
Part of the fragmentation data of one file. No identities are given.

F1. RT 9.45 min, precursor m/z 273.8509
193.9246 7
273.8508 999
